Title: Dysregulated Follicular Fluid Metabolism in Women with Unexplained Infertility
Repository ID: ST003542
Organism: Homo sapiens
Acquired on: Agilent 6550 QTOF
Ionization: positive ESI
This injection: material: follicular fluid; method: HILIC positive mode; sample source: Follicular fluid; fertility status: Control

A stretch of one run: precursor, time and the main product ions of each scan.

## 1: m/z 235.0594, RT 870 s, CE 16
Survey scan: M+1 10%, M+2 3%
moz:106.0822 ab:27 | moz:112.1099 ab:21 | moz:123.0385 ab:8 | moz:132.0600 ab:26 | moz:177.0516 ab:34 | moz:177.0733 ab:34 | moz:217.0535 ab:16 | moz:235.0577 ab:999

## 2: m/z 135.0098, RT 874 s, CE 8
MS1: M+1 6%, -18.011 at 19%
moz:104.9990 ab:175 | moz:107.0152 ab:36 | moz:119.0331 ab:97 | moz:135.0098 ab:999

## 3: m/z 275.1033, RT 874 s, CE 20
moz:101.0709 ab:171 | moz:103.0197 ab:167 | moz:116.9991 ab:105 | moz:119.0154 ab:128 | moz:131.0131 ab:322 | moz:141.0362 ab:107 | moz:155.1236 ab:161 | moz:159.0448 ab:999
moz:160.0457 ab:113 | moz:176.0709 ab:134 | moz:204.0669 ab:858 | moz:229.0972 ab:319 | moz:257.0944 ab:555 | moz:275.1003 ab:488

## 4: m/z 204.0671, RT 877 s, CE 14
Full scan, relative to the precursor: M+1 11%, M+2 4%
moz:103.0196 ab:939 | moz:116.9996 ab:99 | moz:117.0339 ab:149 | moz:129.0354 ab:60 | moz:130.0309 ab:92 | moz:131.0139 ab:657 | moz:141.0358 ab:297 | moz:142.0355 ab:104
moz:147.0425 ab:83 | moz:148.0421 ab:84 | moz:149.0421 ab:68 | moz:159.0454 ab:999 | moz:176.0714 ab:72 | moz:204.0668 ab:642

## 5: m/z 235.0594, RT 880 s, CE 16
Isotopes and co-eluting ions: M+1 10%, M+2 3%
moz:126.0921 ab:19 | moz:130.0468 ab:45 | moz:138.0981 ab:67 | moz:159.0463 ab:14 | moz:165.0770 ab:46 | moz:172.0579 ab:42 | moz:190.9797 ab:72 | moz:207.1221 ab:64
moz:217.0471 ab:14 | moz:235.0596 ab:999

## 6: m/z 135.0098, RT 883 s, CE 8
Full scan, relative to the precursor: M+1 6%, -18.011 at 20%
moz:104.9969 ab:38 | moz:107.0138 ab:77 | moz:107.0886 ab:14 | moz:108.0096 ab:11 | moz:108.9891 ab:7 | moz:109.0727 ab:18 | moz:114.9811 ab:22 | moz:117.9992 ab:22
moz:119.0116 ab:27 | moz:119.0342 ab:121 | moz:120.0364 ab:30 | moz:135.0098 ab:999

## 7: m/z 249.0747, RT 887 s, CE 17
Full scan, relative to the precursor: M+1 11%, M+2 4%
moz:112.0941 ab:82 | moz:153.0612 ab:44 | moz:175.0844 ab:92 | moz:189.0688 ab:72 | moz:194.0724 ab:48 | moz:213.0228 ab:63 | moz:220.1052 ab:68 | moz:223.9769 ab:89
moz:230.0585 ab:56 | moz:230.1590 ab:88 | moz:231.0643 ab:59 | moz:232.0754 ab:40 | moz:236.0714 ab:45 | moz:249.0735 ab:999

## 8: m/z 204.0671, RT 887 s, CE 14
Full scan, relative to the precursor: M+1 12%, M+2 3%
moz:101.0056 ab:72 | moz:103.0203 ab:737 | moz:116.9988 ab:63 | moz:119.0154 ab:45 | moz:129.0360 ab:54 | moz:130.0341 ab:46 | moz:131.0139 ab:462 | moz:132.0156 ab:58
moz:141.0349 ab:265 | moz:147.0466 ab:107 | moz:158.0623 ab:56 | moz:159.0451 ab:999 | moz:186.0593 ab:85 | moz:204.0682 ab:443

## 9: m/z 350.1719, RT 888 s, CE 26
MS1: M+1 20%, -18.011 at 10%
moz:113.1040 ab:84 | moz:135.0096 ab:79 | moz:136.0607 ab:999 | moz:137.0630 ab:971 | moz:138.0592 ab:61 | moz:141.0997 ab:46 | moz:202.0872 ab:91 | moz:247.1084 ab:48
moz:265.1189 ab:451 | moz:266.1020 ab:87 | moz:279.1348 ab:230 | moz:332.1643 ab:41 | moz:333.1916 ab:43 | moz:350.1709 ab:759

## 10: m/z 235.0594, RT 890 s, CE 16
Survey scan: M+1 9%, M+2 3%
moz:107.0639 ab:16 | moz:118.0826 ab:9 | moz:158.9904 ab:42 | moz:177.1196 ab:36 | moz:217.0112 ab:35 | moz:217.0472 ab:54 | moz:219.0476 ab:43 | moz:235.0581 ab:999

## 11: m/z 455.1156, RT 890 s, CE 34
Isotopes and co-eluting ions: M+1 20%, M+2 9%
moz:100.0741 ab:330 | moz:109.0669 ab:243 | moz:115.0831 ab:555 | moz:126.0782 ab:243 | moz:129.1004 ab:565 | moz:135.0090 ab:387 | moz:143.0796 ab:304 | moz:198.1216 ab:280
moz:235.0583 ab:999 | moz:238.1102 ab:940 | moz:239.1108 ab:261 | moz:261.0533 ab:251 | moz:266.1015 ab:272 | moz:455.1110 ab:254

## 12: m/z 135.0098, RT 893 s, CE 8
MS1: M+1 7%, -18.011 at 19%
moz:103.0206 ab:16 | moz:104.9995 ab:181 | moz:105.9972 ab:12 | moz:119.0307 ab:32 | moz:135.0095 ab:999
